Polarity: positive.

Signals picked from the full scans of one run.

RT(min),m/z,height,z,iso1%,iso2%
3.92,667.086,2.1e1,-,-,-
3.92,333.049,1.7e1,-,-,-
3.93,635.117,9.1e0,-,-,-
3.94,171.983,9.1e0,-,-,-
3.95,208.947,6.1e0,-,-,-
3.97,111.983,1.4e1,-,-,-
3.97,149.961,5.1e0,-,-,-
3.97,727.218,3.3e1,-,-,-
3.97,111.020,2.8e1,-,-,-
3.97,169.986,6.1e0,-,-,-
3.98,130.970,3.5e1,-,-,-
3.98,100.508,1.0e1,-,-,-
4.00,185.984,1.2e1,-,-,-
4.01,128.953,4.3e1,-,-,-
4.01,156.004,8.1e0,-,-,-
4.02,112.019,1.9e1,-,-,-
4.02,115.968,1.4e1,-,-,-
4.02,110.019,8.1e0,-,-,-
4.04,111.986,9.1e0,-,-,-
4.05,331.558,1.5e1,2,33,-
4.06,245.194,4.5e1,-,-,-
4.06,593.124,4.1e1,2,40,-
4.06,592.613,3.7e1,1,43,-
4.06,1131.313,3.2e1,-,-,-
4.06,1185.224,2.6e1,-,-,-
4.06,901.150,2.1e1,-,-,-
4.06,666.070,1.2e1,-,-,-
4.06,350.563,1.1e1,-,-,-
4.06,669.087,9.1e0,-,-,-
4.07,618.572,2.0e1,-,-,-
4.07,445.108,1.7e1,-,-,-
4.08,1746.358,2.9e1,1,93,-
4.08,667.103,1.7e1,-,-,-
4.08,584.645,1.5e1,-,-,-
4.08,727.217,1.1e1,-,-,-
4.09,570.693,1.9e1,-,-,-
4.09,635.110,1.3e1,-,-,-
4.09,843.127,9.1e0,-,-,-
4.10,1066.190,4.5e1,-,-,-
4.11,102.012,6.6e0,-,-,-
